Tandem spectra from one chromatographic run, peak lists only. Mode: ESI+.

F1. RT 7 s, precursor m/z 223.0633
223.0624  999
207.0322  94
212.8058  73
71.0687  72
127.9724  67
172.0817  66
88.1190  66
89.8811  65
70.0123  62
106.1401  60
125.8791  59
121.1010  58
112.9878  57
58.9736  55

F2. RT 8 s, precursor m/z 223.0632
223.0615  999
177.0901  155
207.0314  139
163.0742  113
205.1215  87
101.0283  84
195.1008  82
193.0417  77
167.1059  72
149.0946  71
65.0357  70

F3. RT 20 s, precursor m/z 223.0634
223.0627  999
205.1208  114
205.0837  106
207.0313  104
163.0742  90
71.1000  59
101.9774  54
61.0322  47

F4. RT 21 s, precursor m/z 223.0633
223.0625  999
163.0744  95
149.0958  58
198.0677  58
85.9845  57
181.0500  57
82.9017  56
84.0923  55
82.9591  52
74.0855  52
86.8848  51
86.0693  50
75.9694  49

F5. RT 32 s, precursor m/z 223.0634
223.0626  999
207.0323  109
163.0756  97
195.1167  86
181.1015  86
187.2035  62
135.0807  60
112.0151  58
106.8674  56
137.1617  52
123.0426  50

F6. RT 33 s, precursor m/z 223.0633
223.0609  999
68.9092  246
156.1395  240
181.0455  214
64.9757  207
107.0127  203

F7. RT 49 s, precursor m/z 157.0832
157.0830  999
97.0280  40
139.0744  39
126.9551  38
97.0642  33
151.9600  29
144.9650  29
142.0769  28
120.0766  18
152.1877  18
139.0391  16
98.9951  16
109.9929  15
141.1163  14
55.0590  14

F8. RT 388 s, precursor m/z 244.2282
226.2158  999
244.2262  806
105.0157  21
149.0279  20
167.1058  20

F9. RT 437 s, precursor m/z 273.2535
242.2376  999
66.0074  386
164.0532  338
90.0022  333
108.9481  326
139.9425  313
75.9140  309

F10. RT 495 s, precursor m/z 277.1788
277.1769  999
235.1693  111
193.1223  53
259.1683  50
149.0235  48
213.1619  33
105.9565  32
95.8853  32
98.0411  31
120.0345  30
231.1385  30
57.0701  29

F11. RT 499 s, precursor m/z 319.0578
319.0571  999
187.0089  339
100.0747  119
255.1128  107
188.0160  90
67.0246  40
110.1104  39
58.0837  39
263.8435  39
301.1782  37
85.8656  35
72.9383  34
174.2022  34
54.0144  30

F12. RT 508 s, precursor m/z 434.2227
388.1902  999
201.9913  165
196.9895  155
228.9798  149
225.0207  119
187.9770  99
215.0003  80
242.9958  61
204.1517  58
62.9965  52
398.0958  48
388.2337  47
118.9430  46
265.0536  45
295.2981  44
182.7864  44
411.2089  44
119.9506  44
166.1924  43
225.0643  42
59.9966  42
103.9629  40
113.0832  40
93.9592  40
103.8947  40
160.1957  39
75.1105  39
102.0012  39

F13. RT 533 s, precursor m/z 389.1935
389.1909  999
270.2497  365
269.2464  130
311.8407  62
343.0740  56
383.2401  54
307.3615  54
104.0037  53
301.3022  53
272.1723  52
265.9299  52
160.8245  51
77.9703  49
73.0964  48
358.2489  48
95.0749  47
211.9508  46
79.0411  46
69.9773  46

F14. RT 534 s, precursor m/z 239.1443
221.1165  999
193.1218  797
239.1444  410
165.0540  64
137.0586  50
161.0592  47
89.0599  37
133.0860  32

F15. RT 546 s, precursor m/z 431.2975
210.1847  999
431.2965  728
227.2111  263
413.2755  23

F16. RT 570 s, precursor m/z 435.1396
407.1174  999
389.1066  237
412.1225  223
430.1330  199
369.0809  130
312.9458  34
425.1307  26
353.0906  23
394.1140  21

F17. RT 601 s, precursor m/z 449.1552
421.1336  999
426.1389  240
403.1225  227
133.0645  215
444.1496  212
383.0967  134
449.1533  40
408.1257  31
367.0993  28
385.1093  24
401.1076  24

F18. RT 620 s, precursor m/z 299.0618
137.1318  999
293.2773  933
183.8563  905
268.2628  896
208.1062  868
95.0855  679
149.9954  672
192.0329  634
179.9455  631
234.2890  623
59.9273  594
178.2091  578
58.9263  553
65.8839  534

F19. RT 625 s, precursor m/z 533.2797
533.2781  999
453.2188  8
357.1480  7
199.8687  6

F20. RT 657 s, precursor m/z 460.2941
310.3094  999
404.2104  261
234.1857  237
270.2768  210
277.0804  205
152.0212  151
355.9962  151
320.8754  141
242.0693  123
210.2067  123
110.1374  120
181.1224  118
102.1079  115
238.1305  114
73.9321  113
53.8924  106

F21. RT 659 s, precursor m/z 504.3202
310.3115  999
257.2502  512
367.8607  407
234.9658  352
108.9129  343

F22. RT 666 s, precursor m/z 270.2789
270.2784  999
74.0597  7

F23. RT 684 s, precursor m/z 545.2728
545.2716  999
425.3225  30
465.3138  7

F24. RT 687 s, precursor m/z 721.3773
721.3760  999
371.1623  167
372.1649  150
373.1602  51
601.4278  23
602.4331  8
389.1764  6
374.1625  6
390.1790  6

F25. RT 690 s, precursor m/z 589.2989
589.2973  999
469.3488  29
194.1147  10
509.3406  9

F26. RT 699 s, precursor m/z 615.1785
358.0672  999
357.0674  672
359.0642  608
91.0569  576
241.0912  532
360.0649  525
301.0584  398
302.0583  379
240.0948  357
239.0943  326
242.0923  313
356.0695  291
167.0548  277
376.0774  218
169.0516  216
287.0064  206
300.0619  206
303.0578  201
168.0545  167
93.0534  165
375.0764  165
305.0164  163
422.9908  155
423.9905  151
421.9920  146
288.0085  138
377.0762  127
306.0180  125

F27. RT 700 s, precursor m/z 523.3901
523.3887  999
390.3339  41
463.3022  22
226.8941  17
493.6506  14
408.4597  13
506.1747  13
403.2776  12
510.4976  12
425.6848  12
495.9524  12
396.3136  11
72.9581  10

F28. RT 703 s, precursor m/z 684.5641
684.5627  999
347.2296  352
513.4369  177
359.0291  65
76.0619  42
91.0569  23
455.1559  17
635.6913  17
238.9280  16
117.8428  16
590.3142  16
549.7642  15
175.0418  15
258.9675  15
567.4620  15
305.9393  15
199.1120  14
158.1551  13
67.8819  12

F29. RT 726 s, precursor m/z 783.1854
783.1837  999
781.1852  63
87.0196  47
86.9097  44
317.2085  7
200.9501  6
119.9186  6
720.6196  5
678.3295  5
423.0819  5
741.3216  5

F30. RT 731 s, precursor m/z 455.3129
315.1558  999
329.1730  337
141.1270  229
387.1765  214
329.1367  177
171.0048  122
189.0153  91
353.4178  62
225.2174  56
374.8629  54
211.9807  52
373.2040  51
349.2145  51
70.0195  51
78.0450  50
141.1029  49
209.9875  49
108.9927  47
76.8996  47
68.9446  46
51.0736  46
52.9676  42

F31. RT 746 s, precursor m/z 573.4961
207.1703  999
541.4771  977
246.1950  909
146.8249  660
236.1594  654
142.8600  651
189.8859  615
200.9098  610
140.1687  607
360.8471  596
183.9412  585
71.9811  571
539.7278  557
204.0710  553
191.8900  543

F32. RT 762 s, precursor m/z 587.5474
587.5466  999
250.1770  786

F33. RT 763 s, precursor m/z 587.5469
587.5461  999
250.1769  564

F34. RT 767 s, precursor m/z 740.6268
740.6243  999
403.2913  247
569.4980  140
477.9138  14
442.9223  13
229.9559  13
497.1786  13
347.7221  13
469.0432  12
76.0687  12
300.8740  12
348.2370  12
89.8619  11
115.9492  11
102.0426  10
156.9561  10

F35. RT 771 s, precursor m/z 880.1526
167.0548  999
239.0941  673
299.0610  421
536.9652  287
149.0439  281
91.0569  248
240.0948  219
225.0416  187
301.0586  168
241.0915  156
554.9766  154
418.9958  149
359.0302  134
535.9731  128
300.0626  126
221.0836  120
420.9935  118
168.0552  111
419.9976  106
169.0514  105
534.9738  104
355.0691  99
552.9838  95
462.9520  94
670.9572  90
480.9617  86
361.0279  78
596.9418  70

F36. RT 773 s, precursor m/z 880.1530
167.0550  999
239.0944  741
299.0604  374
536.9694  313
149.0446  278
91.0568  247
418.9932  178
240.0945  166
225.0423  166
554.9756  162
420.9913  156
241.0918  154
535.9703  152
359.0281  150
168.0554  140
301.0581  134
300.0609  125
534.9712  125
670.9523  124
596.9358  113
419.9953  108
221.0829  104
169.0513  99
478.9601  97
355.0684  95
344.9765  93
480.9595  79
462.9510  76

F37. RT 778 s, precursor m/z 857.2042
857.2026  999
855.2045  82
95.1322  45
809.9963  8
492.5360  7
842.1883  7
420.6884  7
617.6219  7
133.1273  7
646.1566  7
222.8004  7
582.0884  7
695.9902  7
747.9382  6
444.9076  6
205.0289  6
69.8782  6

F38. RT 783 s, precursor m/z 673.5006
673.4967  999
543.4382  612
445.2904  578
521.4553  562
153.0518  489
417.2606  277
419.2799  228
423.3128  210
447.3105  197
397.2959  109
95.0850  72
401.4849  66
594.3848  66
237.2225  66
606.2211  66
265.8372  64
516.8882  63
355.9803  61
78.9676  60
201.1824  59
238.0012  59

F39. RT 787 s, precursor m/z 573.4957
573.4949  999
150.0317  44
244.0779  28
102.0905  28
385.8140  25
67.9648  24
58.0297  24
56.9644  23

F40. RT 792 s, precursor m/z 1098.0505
560.5182  999
561.5234  501
559.5130  433
967.8063  109
544.6135  95
869.5317  84
83.8993  72
481.6640  69
854.4622  68
869.7238  66
726.2205  66
938.6052  65
859.9485  64
600.1591  64
889.1160  62
265.1923  61
754.5635  60
112.9014  58
532.0433  57
174.9972  56
410.8357  55
197.8404  52

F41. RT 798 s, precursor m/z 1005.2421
1005.2401  999
707.5289  29
333.4123  22
765.7950  21
955.4052  19
68.9383  19
88.9468  18
59.9159  17
100.0996  16

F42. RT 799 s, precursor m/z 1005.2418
1005.2395  999
397.7015  45
673.1819  35
78.0272  32
444.8261  32
382.0240  31
651.5558  30
426.8040  29
451.7307  29
119.8864  29
717.0120  29
139.8947  29
113.0928  28
846.9338  28
205.9254  28
318.6567  28
409.4161  27
786.9412  27
135.1466  27
745.5826  26

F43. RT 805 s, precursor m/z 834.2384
299.0611  999
239.0945  902
355.0690  890
357.0672  669
167.0549  640
359.0273  530
356.0693  436
301.0589  414
361.0258  345
300.0612  336
225.0421  322
241.0912  272
360.0272  254
240.0955  244
91.0570  241
285.0098  183
149.0443  176
373.0816  170
375.0782  166
344.9774  154
303.0207  130
415.0384  130
221.0840  122
227.0408  105
114.0727  102
287.0076  97
286.0098  93
374.0808  91

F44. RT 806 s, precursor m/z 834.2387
299.0608  999
239.0941  758
355.0685  731
167.0550  594
357.0676  530
301.0574  401
300.0608  381
359.0257  348
361.0252  315
91.0566  313
356.0689  291
240.0945  228
241.0917  223
225.0421  207
360.0281  182
285.0103  158
303.0211  146
373.0807  141
415.0390  137
344.9779  134
417.0359  123
149.0447  115
375.0815  114
221.0843  112
268.9796  96
420.9945  86
287.0090  85
345.9801  83

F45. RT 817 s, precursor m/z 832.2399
299.0609  999
355.0691  961
239.0946  874
359.0279  572
167.0551  505
225.0428  236
285.0088  231
373.0787  215
91.0568  192
344.9740  156
149.0440  154
418.9943  141
303.0198  139
221.0829  130
286.9863  128
415.0332  125
281.0526  108
268.9789  101
227.0225  68
114.0731  57
223.0636  47
128.8544  35
429.0912  35
536.0220  35
639.9462  34
434.2199  34
405.2707  34
223.8905  33

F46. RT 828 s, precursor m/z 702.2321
357.0678  999
299.0606  728
355.0694  722
361.0255  626
356.0701  543
359.0281  492
301.0588  478
91.0569  455
223.0635  437
300.0610  340
360.0283  275
285.0096  218
114.0730  213
375.0813  212
373.0842  172
167.0547  169
303.0210  139
268.9776  131
225.0429  126
224.0648  115
225.0624  109
431.0897  105
305.0198  103
374.0805  101
106.8587  62
270.9753  62
290.9225  60
256.7845  59

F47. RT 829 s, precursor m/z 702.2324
357.0670  999
355.0689  824
299.0606  750
356.0696  527
359.0273  513
91.0569  503
361.0258  498
301.0585  481
223.0629  406
300.0611  347
360.0277  311
285.0079  267
373.0768  190
375.0800  190
167.0542  159
303.0188  154
225.0417  144
374.0813  138
114.0729  136
225.0606  124
287.0115  124
224.0638  113
286.0097  107
305.0199  92
268.9771  92
270.9722  85
304.0192  75
239.0943  70

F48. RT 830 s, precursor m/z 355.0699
91.0569  999
355.0692  806
285.0089  702
303.0196  457
268.9777  329
286.9883  305
114.0729  271
304.9983  60
73.0464  60
93.0362  31
339.0370  31
109.0674  28

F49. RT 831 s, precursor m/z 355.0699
91.0569  999
355.0691  766
285.0089  716
303.0193  449
268.9778  314
286.9880  308
114.0729  275
73.0464  71
304.9990  70
109.0675  46
339.0381  34
93.0360  32

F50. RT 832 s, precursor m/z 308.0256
285.0084  999
303.0186  654
268.9781  494
286.9892  357
205.1782  96
269.2025  88
94.9210  85
66.0184  83
230.0087  80
211.9821  79
182.8454  77
218.8466  77
118.8490  75
205.1622  74
170.8364  74
74.0479  72
228.8036  71
271.1185  71
56.0573  71
133.8805  70

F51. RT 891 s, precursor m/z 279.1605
149.0227  999
279.1570  487
204.0423  405
255.8800  235
129.0809  178
191.0037  166
117.0943  161
88.9782  142
63.9986  131
59.9579  123

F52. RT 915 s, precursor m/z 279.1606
149.0229  999
167.0343  507
75.9367  249
136.8853  238
242.7272  228
184.8085  220
61.0144  220
101.8763  219
73.9457  217
223.8366  213
249.7588  207
170.9469  206
227.0841  186
103.8957  184
52.0558  181

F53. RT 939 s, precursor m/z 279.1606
149.0235  999
204.0435  384
279.1613  260
261.1480  256
156.0109  255
193.9682  228
98.0639  215
60.9396  213
259.7744  206
73.8757  200
58.0523  190
58.0432  189
57.9681  185

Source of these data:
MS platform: Q Exactive
This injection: run type: blank
Study: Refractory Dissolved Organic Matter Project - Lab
